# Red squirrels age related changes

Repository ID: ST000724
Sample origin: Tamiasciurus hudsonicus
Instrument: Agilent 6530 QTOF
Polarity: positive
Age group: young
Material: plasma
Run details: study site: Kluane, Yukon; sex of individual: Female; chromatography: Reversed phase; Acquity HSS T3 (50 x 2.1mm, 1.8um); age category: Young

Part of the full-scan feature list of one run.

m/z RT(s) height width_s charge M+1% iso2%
983.680 1202 1.4e5 4 1 63 21
565.306 1202 3.0e4 6 1 32 9
961.698 1202 1.9e4 4 1 67 25
464.284 1208 2.1e4 10 1 31 11
301.144 1214 2.1e4 5 1 17 -
335.220 1215 2.4e4 6 1 22 -
263.163 1215 5.0e4 4 1 16 -
225.149 1219 8.7e4 5 1 13 -
407.184 1222 1.8e4 4 1 27 -
409.221 1225 2.7e4 5 1 22 6
239.665 1227 3.0e4 5 2 40 -
478.323 1228 5.0e4 5 1 37 8
421.221 1232 2.1e4 5 1 28 -
373.274 1236 1.9e4 5 1 25 -
301.217 1237 3.4e4 5 1 23 5
365.137 1238 7.0e4 8 1 22 4
317.210 1243 2.8e4 5 1 21 -
301.142 1248 1.6e5 5 1 17 2
279.161 1248 3.8e4 5 1 17 -
289.156 1252 5.7e4 4 1 13 -
267.173 1252 3.6e4 4 1 14 -
368.221 1252 1.8e4 4 1 25 5
335.127 1253 6.5e4 5 1 19 4
339.252 1253 2.5e4 4 1 24 -
301.142 1258 1.9e5 5 1 18 2
279.161 1258 4.2e4 4 1 18 -
205.086 1258 2.2e4 5 1 15 -
149.023 1258 1.9e4 5 1 11 -
337.179 1261 1.9e4 4 1 24 -
315.196 1262 2.5e4 4 1 21 -
423.223 1270 2.0e4 3 1 25 15
293.210 1274 3.7e4 4 1 18 -
356.280 1276 5.7e4 4 - - -
265.178 1277 5.0e4 4 1 18 -
357.205 1277 7.3e4 4 1 20 4
301.217 1277 4.7e4 8 1 22 6
317.214 1277 1.8e4 5 - - -
339.251 1278 8.1e4 4 1 17 -
281.247 1278 2.0e4 3 1 20 -
400.342 1284 2.2e4 4 1 28 -
84.960 1286 3.8e4 484 - - -
279.232 1287 3.2e4 4 1 20 -
295.224 1288 2.6e4 9 - - -
269.210 1288 4.3e4 4 1 16 -
125.987 1290 1.0e5 485 - - -
339.193 1294 4.6e4 4 1 23 -
313.236 1295 2.6e4 4 1 19 -
426.358 1295 1.9e4 3 1 28 12
319.225 1296 6.8e4 4 1 21 -
279.232 1296 5.0e4 4 1 21 -
468.310 1299 1.1e5 4 1 24 4
490.291 1299 3.9e4 3 1 27 -
287.237 1299 2.3e4 4 1 21 -
341.210 1299 1.7e4 6 1 23 -
343.225 1299 3.9e4 4 1 24 -
527.263 1301 5.4e4 4 1 30 7
329.246 1301 2.3e4 4 - - -
137.059 1301 1.9e4 4 1 11 -
325.215 1302 2.0e4 4 1 25 -
295.226 1302 2.8e4 4 - - -
455.278 1302 2.2e4 4 1 32 -
518.326 1303 1.5e5 3 1 28 5
335.221 1303 7.3e4 3 1 19 -
540.308 1303 6.6e4 3 1 29 -
494.326 1304 1.3e5 3 1 27 5
516.307 1304 5.3e4 3 1 27 -
239.165 1305 3.0e4 3 1 18 -
261.147 1305 2.0e4 3 1 17 -
309.205 1307 3.4e5 4 1 17 2
199.169 1307 4.2e4 3 1 16 -
111.117 1307 2.3e4 3 1 9 -
319.225 1308 4.2e4 6 1 21 -
321.241 1310 1.1e5 4 1 20 5
380.256 1310 5.6e4 4 1 21 4
343.224 1310 5.2e4 3 1 20 -
303.230 1310 1.9e4 3 - - -
280.158 1310 8.2e4 3 1 18 -
361.235 1310 7.7e4 3 1 22 -
339.159 1310 6.4e4 4 1 19 36
542.321 1310 6.0e4 5 1 32 6
239.132 1310 3.9e4 3 1 12 -
564.307 1310 3.1e4 3 1 30 -
439.309 1310 2.9e4 3 1 29 -
327.152 1310 2.4e4 4 1 22 -
296.131 1310 1.8e4 4 1 21 -
385.203 1311 1.0e5 3 1 20 8
278.640 1312 9.8e4 4 2 30 -
363.221 1312 6.6e4 3 1 21 -
518.326 1312 1.2e6 3 1 29 6
540.308 1312 5.8e5 3 1 28 -
537.300 1312 4.0e4 3 2 58 -
482.326 1313 4.1e4 4 1 26 5
525.299 1313 2.7e4 4 2 64 -
494.326 1314 1.2e6 4 1 27 5
266.640 1314 4.9e4 5 2 28 -
476.279 1314 4.3e4 4 - - -
516.308 1314 5.0e5 4 1 26 -
987.639 1314 3.4e4 3 1 54 18
301.217 1314 2.9e4 5 1 23 -
455.744 1314 2.9e4 4 1 20 -
513.298 1314 2.8e4 4 2 52 -
401.198 1316 5.7e5 4 1 19 7
379.216 1316 3.4e5 4 - - -
779.406 1316 2.2e5 3 1 41 19
396.243 1316 1.2e5 4 1 20 -
417.165 1316 3.1e4 5 1 21 -
381.221 1316 2.3e4 4 - - -
211.028 1316 2.0e4 4 1 9 -
193.017 1316 1.9e4 4 - - -
333.242 1316 3.0e4 4 1 22 -
751.442 1316 3.0e4 3 1 48 -
373.236 1317 1.3e5 5 1 23 4
457.293 1318 2.4e4 4 1 30 -
431.315 1318 2.1e4 3 1 30 -
542.323 1320 5.3e5 3 1 28 -
279.648 1320 1.2e5 4 2 29 -
539.313 1320 5.8e4 3 2 61 -
288.634 1320 2.6e4 4 2 32 -
798.979 1320 2.3e4 3 2 84 -
801.986 1320 2.0e4 2 2 81 -
520.341 1321 2.0e6 3 1 30 6
548.313 1321 1.9e4 3 - - -
544.341 1322 5.6e5 3 1 31 6
482.326 1322 3.6e5 3 1 24 5
566.323 1323 1.1e5 4 1 30 -
478.294 1323 9.7e4 3 1 28 6
504.307 1323 9.0e4 4 1 26 6
568.339 1323 5.1e4 3 1 32 -
291.648 1323 3.8e4 4 2 35 -
260.640 1323 2.3e4 4 2 29 -
500.276 1323 1.9e4 3 - - -
502.294 1324 9.9e4 3 1 28 -
385.291 1324 2.5e4 5 1 23 -
524.277 1324 2.1e4 3 1 33 -
526.295 1324 2.1e4 3 1 38 14
397.237 1324 1.8e4 4 1 27 -
416.374 1325 5.8e4 3 1 27 -
143.959 1325 2.7e4 6 - - -
184.985 1325 2.4e4 6 - - -
321.240 1326 1.4e5 2 1 19 -
429.320 1326 1.0e5 4 1 25 -
281.247 1326 3.2e4 3 1 20 -
337.235 1326 3.1e4 2 1 24 -
473.346 1326 1.1e5 4 1 27 6
468.390 1326 2.8e4 4 1 31 -
279.647 1327 1.1e5 3 2 28 -
517.372 1327 5.7e4 4 1 32 -
512.416 1327 2.0e4 3 - - -
542.323 1327 6.5e5 5 1 29 -
539.313 1327 8.2e4 3 2 61 -
798.978 1327 3.9e4 3 2 95 -
548.300 1327 2.9e4 3 2 61 -
288.633 1327 2.4e4 3 2 32 -
520.341 1328 3.9e6 5 1 31 6
544.340 1330 9.8e5 4 1 31 6
568.339 1330 7.9e4 4 1 31 -
997.625 1330 7.1e4 3 1 54 -
283.263 1330 2.2e4 6 1 21 4
551.313 1330 2.0e4 6 2 62 -
478.295 1330 2.1e5 4 1 25 4
566.323 1330 1.1e5 5 1 30 -
323.255 1330 2.3e4 9 - - -
561.396 1330 1.8e4 6 1 32 -
502.295 1331 1.2e5 3 1 28 -
500.276 1331 2.8e4 4 1 22 -
973.625 1331 2.6e4 3 1 50 18
526.295 1331 2.4e4 3 - - -
496.341 1331 1.7e6 4 1 28 5
991.674 1331 2.7e5 3 1 52 16
527.310 1331 3.1e4 4 2 51 -
518.323 1332 3.2e5 4 1 26 -
267.648 1332 5.1e4 3 2 29 -
515.313 1332 2.0e4 2 2 48 -
508.341 1333 7.6e4 4 1 27 7
393.232 1333 3.0e4 3 1 23 10
530.321 1333 2.7e4 5 1 34 11
415.214 1334 1.3e5 3 1 21 7
410.258 1334 1.7e4 3 1 25 -
546.357 1335 1.2e5 4 1 32 -
568.338 1335 6.5e4 4 - - -
125.986 1335 7.3e4 5 - - -
143.959 1335 3.2e4 6 - - -
84.960 1335 2.7e4 5 - - -
321.241 1336 3.4e5 3 1 18 -
387.251 1336 1.1e5 3 1 22 -
365.269 1336 2.8e4 3 1 25 -
184.985 1336 2.6e4 6 1 8 41
347.258 1336 2.0e4 3 1 23 -
299.258 1336 4.8e4 3 1 21 -
311.222 1336 4.0e4 2 - - -
267.647 1337 9.3e4 3 2 29 -
570.356 1337 1.9e4 2 1 33 9
518.324 1337 7.0e5 7 1 27 -
515.314 1337 9.0e4 6 2 56 -
762.979 1337 4.7e4 5 2 82 -
524.300 1337 3.5e4 3 2 48 -
771.965 1337 2.1e4 5 2 77 -
525.302 1337 1.9e4 5 2 44 -
496.342 1338 4.2e6 5 1 29 5
991.674 1338 3.3e6 4 1 57 20
